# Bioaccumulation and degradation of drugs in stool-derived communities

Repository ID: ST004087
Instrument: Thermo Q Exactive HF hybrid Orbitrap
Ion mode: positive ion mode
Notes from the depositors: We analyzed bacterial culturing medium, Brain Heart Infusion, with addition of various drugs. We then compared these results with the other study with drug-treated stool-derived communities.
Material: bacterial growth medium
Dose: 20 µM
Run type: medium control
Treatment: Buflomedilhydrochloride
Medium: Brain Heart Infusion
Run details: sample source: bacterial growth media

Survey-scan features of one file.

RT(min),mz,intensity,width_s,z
2.04,408.2491,4.5e5,3,-
2.04,301.1547,3.8e5,2,-
2.04,400.2919,3.7e5,3,-
2.04,148.0605,3.5e5,5,-
2.04,251.1139,3.4e5,3,-
2.04,118.3171,3.1e5,2,-
2.04,98.0604,3.0e5,3,-
2.04,717.4547,3.0e5,2,-
2.05,228.1707,1.4e6,3,-
2.05,374.1711,9.4e5,4,-
2.05,540.3757,8.8e5,3,1
2.05,327.2390,8.6e5,3,-
2.05,644.4132,6.9e5,3,-
2.05,531.3293,6.8e5,2,-
2.05,561.3132,5.7e5,3,-
2.05,332.2078,5.0e5,2,-
2.05,322.7101,3.2e5,2,-
2.05,289.2235,3.1e5,3,-
2.05,378.2389,3.1e6,3,1
2.05,452.2505,1.7e6,5,1
2.05,348.1555,8.6e5,3,-
2.05,303.1338,8.5e5,2,-
2.05,166.1339,5.3e5,5,-
2.05,60.0579,4.6e5,3,-
2.05,244.0968,4.2e5,2,-
2.05,417.2496,3.9e5,3,-
2.05,228.1231,3.5e5,3,-
2.05,98.8298,3.2e5,4,-
2.06,249.0905,1.3e6,3,-
2.06,445.2445,1.2e6,4,2
2.06,401.2759,1.1e6,3,1
2.06,496.3230,8.8e5,3,1
2.06,523.3608,4.9e5,2,-
2.06,126.0775,4.7e5,2,-
2.06,225.1597,3.1e5,3,-
2.06,208.1082,3.1e5,3,-
2.06,472.2044,3.0e5,4,-
2.07,131.1180,1.9e6,4,-
2.07,498.3287,1.4e6,3,1
2.07,101.0712,6.8e5,8,-
2.07,228.0978,6.1e5,3,-
2.07,324.1455,4.6e5,2,-
2.07,678.4191,4.5e5,3,1
2.07,392.1816,4.4e5,3,-
2.07,435.2604,4.1e5,3,-
2.07,301.2486,3.7e5,2,-
2.07,180.1019,3.1e5,4,-
2.07,194.0925,3.9e6,3,1
2.07,268.1292,2.0e6,3,1
2.07,151.0866,1.1e6,3,-
2.07,192.0879,9.3e5,3,-
2.07,359.2077,7.2e5,2,-
2.07,157.0972,4.2e5,3,-
2.07,684.3714,3.8e5,2,-
2.07,243.0799,3.2e5,2,-
2.07,316.1867,3.2e5,5,-
2.08,171.1128,2.8e6,3,-
2.08,140.0706,2.4e6,2,1
2.08,113.0712,1.7e6,3,-
2.08,239.0848,1.1e6,3,-
2.08,155.1179,1.1e6,2,-
2.08,282.1924,1.0e6,3,-
2.08,238.1187,9.9e5,2,-
2.08,415.2915,8.1e5,3,1
2.08,106.0865,7.3e5,2,-
2.08,233.0590,6.4e5,4,-
2.08,273.1444,5.5e5,3,-
2.08,158.0812,5.4e5,5,-
2.08,154.1087,5.2e5,2,-
2.08,150.0662,5.0e5,2,-
2.08,172.1080,4.9e5,3,-
2.08,126.0914,3.4e5,3,-
2.08,149.1074,3.0e5,4,-
2.09,314.0917,4.2e6,2,1
2.09,377.1455,2.3e6,2,1
2.09,210.1125,1.6e6,3,-
2.09,319.1653,1.4e6,3,-
2.09,174.1237,1.2e6,3,-
2.09,232.1183,1.1e6,5,-
2.09,270.2175,8.9e5,2,-
2.09,176.0917,6.9e5,5,-
2.09,532.3133,6.7e5,2,-
2.09,90.0917,6.4e5,4,-
2.09,285.1554,6.3e5,2,-
2.09,708.4296,4.3e5,2,1
2.09,355.1866,4.1e5,6,-
2.09,238.1662,3.0e5,2,-
2.09,242.1132,3.0e6,3,1
2.09,273.1267,2.4e6,2,1
2.09,388.2917,1.3e6,3,-
2.09,252.1819,1.0e6,2,-
2.09,176.1281,9.3e5,3,-
2.09,143.1179,8.6e5,3,-
2.09,337.2233,7.9e5,3,-
2.09,414.2233,7.3e5,3,-
2.09,147.0763,6.9e5,3,-
2.09,304.2020,4.4e5,2,-
2.09,459.2628,3.8e5,5,-
2.09,120.0657,3.4e5,10,-
2.10,199.1441,1.0e6,4,-
2.10,215.1391,9.2e5,3,-
2.10,154.0975,4.7e5,2,-
2.11,241.1545,4.2e6,2,-
2.11,132.1131,3.8e6,2,-
2.11,159.1128,9.9e5,3,-
2.11,301.2230,6.8e5,2,-
2.11,218.1386,6.3e5,3,-
2.11,202.1227,3.7e5,12,-
2.11,244.1288,3.4e5,3,-
2.12,269.0881,4.0e6,3,1
2.12,110.0714,3.1e6,2,-
2.12,485.3447,3.1e6,3,1
2.12,564.3505,2.6e6,2,1
2.12,82.0536,1.2e6,2,-
2.12,739.4127,1.2e6,2,-
2.12,271.1650,1.1e6,4,-
2.12,213.0871,1.1e6,3,-
2.12,207.1238,7.8e5,2,-
2.12,314.1786,6.3e5,4,-
2.12,226.1547,5.7e5,2,-
2.12,465.2475,5.6e5,2,-
2.12,476.2251,5.0e5,4,-
2.12,293.2333,4.9e5,2,-
2.12,214.1548,4.1e5,4,-
2.12,81.0457,3.5e5,4,-
2.12,419.2316,3.4e5,4,-
2.12,205.0967,3.4e5,3,-
2.12,503.1995,2.6e6,2,-
2.12,234.1115,1.8e6,2,-
2.12,562.3341,1.5e6,2,-
2.12,443.2500,1.3e6,2,-
2.12,576.3497,1.2e6,2,-
2.12,256.2022,1.1e6,2,-
2.12,449.2736,1.1e6,2,-
2.12,673.3188,1.0e6,3,1
2.12,134.1176,5.2e5,2,-
2.12,69.7058,3.5e5,4,-
2.13,407.2386,3.2e6,4,1
2.13,150.0774,1.2e6,2,-
2.13,164.1362,8.5e5,94,-
2.13,694.4139,8.2e5,3,-
2.13,233.1033,6.7e5,2,-
2.13,350.2072,6.6e5,3,-
2.13,69.7046,6.6e5,3,-
2.13,247.1289,6.2e5,4,-
2.13,665.3055,6.0e5,2,-
2.13,482.2976,3.7e5,2,-
2.13,150.0583,3.2e5,7,-
2.14,231.1163,2.7e6,88,-
2.14,238.1914,2.2e6,2,1
2.14,649.3316,9.2e5,4,1
2.14,287.1710,8.1e5,2,-
2.14,261.1446,6.9e5,6,-
2.14,386.2759,6.8e5,3,-
2.14,159.0916,5.9e5,2,-
2.14,185.0920,5.7e5,2,-
2.14,385.2083,4.6e5,11,-
2.14,282.1815,4.5e5,2,-
2.14,249.1601,4.3e5,4,-
2.14,195.1605,3.6e6,2,1
2.14,83.0495,3.6e6,2,-
2.14,324.1455,3.5e6,2,-
2.14,169.0971,2.9e6,2,-
2.14,207.1130,1.5e6,2,-
2.14,225.1233,9.6e5,4,-
2.14,67.5473,8.2e5,2,-
2.14,544.3135,7.9e5,3,-
2.14,271.1895,7.8e5,2,-
2.14,137.0710,7.5e5,3,-
2.14,172.0968,6.9e5,5,-
2.14,447.2600,6.8e5,8,-
2.14,89.0601,6.2e5,23,-
2.14,67.5484,5.8e5,2,-
2.14,226.1183,4.6e5,3,-
2.14,394.2335,4.4e5,4,-
2.14,61.0532,3.2e5,2,-
2.15,224.1757,2.8e6,2,-
2.15,297.1267,2.5e6,2,1
2.15,300.1553,2.5e6,3,-
2.15,183.1128,2.1e6,3,-
2.15,528.2486,1.9e6,2,-
2.15,344.1817,1.7e6,2,-
2.15,202.1550,1.0e6,3,-
2.15,790.4126,7.8e5,7,1
2.15,118.0977,7.5e5,2,-
2.15,754.4519,7.4e5,4,-
2.15,680.3983,7.2e5,2,-
2.15,431.2320,6.3e5,5,-
2.15,273.1448,6.1e5,3,-
2.15,275.1057,4.9e5,2,-
2.15,497.3443,4.6e5,4,-
2.15,98.0715,4.5e5,3,-
2.15,176.0818,4.3e5,2,-
2.15,686.3995,3.8e5,2,-
2.15,128.0707,3.3e5,8,-
2.16,294.1672,1.9e6,2,-
2.16,214.1070,7.0e5,3,-
2.16,253.1183,5.0e5,5,-
2.16,396.2242,4.5e5,3,-
2.16,516.2854,3.8e5,2,-
